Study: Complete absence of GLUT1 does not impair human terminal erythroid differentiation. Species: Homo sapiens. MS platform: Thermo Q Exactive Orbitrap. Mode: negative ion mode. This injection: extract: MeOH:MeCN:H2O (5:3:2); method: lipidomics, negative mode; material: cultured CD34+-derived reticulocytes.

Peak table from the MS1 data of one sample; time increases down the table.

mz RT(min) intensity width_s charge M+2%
950.598 2.73 6.8e4 8 1 -
497.249 2.73 6.2e4 2 - -
605.406 2.73 5.4e4 2 1 -
435.348 2.73 4.0e4 4 - -
205.636 2.74 9.3e4 3 - -
995.506 2.74 6.7e4 3 1 -
431.316 2.74 5.3e4 2 - -
366.227 2.74 5.3e4 2 - -
978.628 2.74 5.2e4 7 1 -
611.544 2.74 4.6e4 2 - -
145.049 2.74 4.2e4 2 - -
417.338 2.74 3.6e4 2 - -
457.210 2.74 3.2e4 2 - -
349.236 2.74 2.4e4 2 - -
176.082 2.74 2.3e4 10 - -
902.576 2.74 1.6e4 5 - -
479.320 2.75 1.0e5 2 - -
485.249 2.75 9.3e4 2 2 -
282.245 2.75 6.8e4 3 - -
834.550 2.75 4.9e4 10 - -
933.590 2.75 4.5e4 9 - -
503.317 2.75 3.2e4 2 - -
255.124 2.75 1.8e4 5 - -
433.332 2.76 1.5e5 3 1 -
880.592 2.76 1.4e5 3 1 -
774.444 2.76 1.3e5 2 1 -
971.506 2.76 1.2e5 3 1 -
490.330 2.76 6.9e4 3 - -
764.509 2.76 6.7e4 3 - -
947.505 2.76 5.9e4 4 1 -
634.409 2.76 4.5e4 4 - -
473.250 2.76 3.8e4 3 - -
403.307 2.76 2.9e4 3 - -
304.236 2.76 2.4e4 4 - -
637.411 2.76 1.3e5 2 1 -
652.247 2.76 9.4e4 4 1 20
571.240 2.76 9.0e4 4 1 -
416.313 2.76 7.9e4 3 - -
830.556 2.76 7.6e4 7 - -
353.317 2.76 5.8e4 2 - -
897.581 2.76 5.6e4 3 - -
590.383 2.76 5.5e4 2 - -
976.612 2.76 5.1e4 3 1 -
893.542 2.76 4.8e4 4 - -
870.552 2.76 3.7e4 11 - -
749.234 2.76 3.5e4 4 - -
849.518 2.76 3.2e4 3 - -
923.506 2.76 2.0e4 3 - -
234.158 2.76 1.6e4 6 - -
818.556 2.77 1.2e5 5 1 -
243.124 2.77 7.7e4 3 - -
960.618 2.77 4.2e4 12 1 -
930.571 2.77 3.7e4 18 1 -
453.395 2.77 3.6e4 4 - -
465.358 2.77 3.2e4 5 - -
788.508 2.77 2.6e4 9 - -
165.066 2.77 2.6e4 30 - -
899.586 2.77 2.1e4 2 - -
327.254 2.77 1.8e4 4 - -
168.066 2.77 1.7e4 8 - -
411.348 2.77 1.6e4 4 - -
220.146 2.77 1.5e4 4 - -
319.264 2.78 7.0e4 2 - -
399.097 2.78 4.9e4 3 - -
355.322 2.78 2.7e4 3 - -
495.369 2.79 1.0e5 3 1 -
558.365 2.79 9.9e4 2 - -
423.385 2.79 9.2e4 4 1 -
451.343 2.79 5.0e4 2 - -
383.353 2.79 3.0e4 2 - -
510.257 2.79 2.8e4 3 - -
423.348 2.79 2.5e4 2 - -
610.409 2.80 1.1e5 4 1 -
596.221 2.80 9.6e4 2 1 -
704.452 2.80 7.9e4 2 1 -
467.287 2.80 7.2e4 26 - -
351.252 2.80 5.9e4 5 - -
1021.523 2.80 3.3e4 2 - -
617.258 2.80 3.2e4 2 - -
678.436 2.80 3.0e4 2 - -
904.592 2.80 2.4e4 9 - -
879.575 2.80 1.9e4 5 - -
461.116 2.81 6.2e4 3 - -
860.566 2.81 6.0e4 11 1 -
386.328 2.81 3.7e4 2 - -
774.527 2.81 3.6e4 7 - -
636.425 2.81 3.4e4 5 - -
915.580 2.81 2.8e4 11 - -
804.540 2.81 1.7e4 4 - -
214.144 2.81 1.6e4 5 - -
174.933 2.81 1.6e4 3 - -
666.436 2.82 1.2e5 3 1 -
997.522 2.82 1.1e5 3 1 -
242.176 2.82 9.7e4 3 - -
973.522 2.82 8.1e4 4 1 -
498.257 2.82 7.9e4 3 2 -
493.336 2.82 7.0e4 3 - -
475.343 2.82 5.3e4 3 - -
925.521 2.82 4.1e4 5 - -
1480.846 2.82 3.8e4 2 - -
851.537 2.82 3.4e4 9 1 -
922.639 2.82 3.3e4 3 - -
341.306 2.82 3.2e4 3 - -
962.634 2.82 2.7e4 12 - -
419.353 2.82 2.7e4 3 - -
127.050 2.82 2.3e4 7 - -
920.622 2.82 8.3e4 9 - -
486.257 2.82 6.6e4 4 2 -
529.390 2.82 2.9e4 2 - -
716.487 2.82 2.4e4 5 - -
299.044 2.82 1.7e4 2 - -
811.534 2.82 1.7e4 5 - -
179.070 2.82 1.6e4 4 - -
138.018 2.82 1.3e4 4 - -
477.359 2.83 1.3e5 4 - -
842.519 2.83 5.6e4 4 1 -
357.280 2.83 4.8e4 2 - -
559.347 2.83 4.5e4 2 - -
314.078 2.83 3.6e4 4 - -
315.075 2.83 2.4e4 2 - -
159.065 2.83 2.3e4 6 - -
879.611 2.83 1.8e4 2 - -
219.175 2.83 1.5e4 2 - -
949.522 2.84 7.0e4 4 1 -
515.374 2.84 6.3e4 3 - -
461.349 2.84 6.2e4 2 - -
474.257 2.84 5.1e4 5 2 -
832.535 2.84 4.2e4 16 1 -
1023.538 2.84 4.0e4 4 1 -
431.353 2.84 4.0e4 2 - -
542.370 2.84 2.7e4 2 - -
441.196 2.84 2.3e4 2 - -
824.514 2.84 1.8e4 5 - -
193.086 2.84 1.7e4 7 - -
999.537 2.85 1.0e5 3 1 -
508.356 2.85 7.1e4 2 - -
507.351 2.85 6.4e4 2 - -
775.562 2.85 4.2e4 3 - -
746.499 2.85 3.1e4 3 - -
462.257 2.85 3.0e4 4 - -
963.585 2.85 3.0e4 2 - -
926.525 2.85 2.3e4 4 - -
445.333 2.86 8.9e4 2 - -
499.265 2.86 8.7e4 5 2 -
650.441 2.86 5.8e4 3 1 -
786.493 2.86 4.0e4 12 - -
1026.582 2.86 3.3e4 2 1 -
527.395 2.86 3.1e4 3 - -
746.462 2.87 3.2e4 2 - -
595.531 2.87 2.1e4 2 - -
202.029 2.87 1.7e4 6 - -
217.108 2.87 1.6e4 6 - -
271.941 2.87 1.6e4 3 - -
144.865 2.87 1.2e5 10 - -
218.876 2.87 7.3e4 21 - -
395.244 2.87 6.1e4 3 - -
165.836 2.87 5.5e4 8 - -
534.356 2.87 4.2e4 5 - -
421.332 2.87 2.7e4 2 - -
211.929 2.87 2.3e4 8 - -
357.192 2.87 1.8e4 2 - -
174.113 2.87 1.8e4 5 - -
225.149 2.87 1.8e4 5 - -
215.165 2.87 1.6e4 9 - -
192.856 2.88 1.2e5 18 - -
156.980 2.88 1.0e5 39 - -
146.862 2.88 9.6e4 7 - -
470.261 2.88 9.5e4 5 1 -
1015.616 2.88 9.4e4 2 1 -
163.839 2.88 6.5e4 7 - -
365.164 2.88 5.8e4 5 - -
577.230 2.88 4.9e4 3 - -
511.265 2.88 4.8e4 4 - -
459.348 2.88 4.6e4 2 - -
168.002 2.88 3.5e4 25 - -
225.926 2.88 3.0e4 13 - -
194.905 2.88 2.6e4 5 - -
173.045 2.88 2.5e4 7 - -
316.979 2.88 2.3e4 7 - -
191.858 2.88 1.9e4 2 - -
271.192 2.88 1.9e4 4 - -
257.176 2.88 1.8e4 2 - -
393.278 2.89 5.1e4 2 - -
403.306 2.89 4.1e4 2 - -
551.468 2.89 3.2e4 4 - -
243.160 2.89 2.7e4 36 - -
395.353 2.89 2.4e4 11 - -
221.081 2.89 2.4e4 26 - -
153.091 2.89 2.1e4 4 - -
173.081 2.90 1.1e5 3 - -
219.875 2.90 6.3e4 20 - -
495.369 2.90 5.8e4 3 - -
173.881 2.90 5.3e4 12 - -
465.175 2.90 4.7e4 2 - -
772.513 2.90 3.8e4 7 - -
215.009 2.90 3.8e4 65 - -
170.832 2.90 3.6e4 13 - -
189.861 2.90 3.3e4 23 - -
180.102 2.90 3.1e4 51 - -
423.348 2.90 3.0e4 5 - -
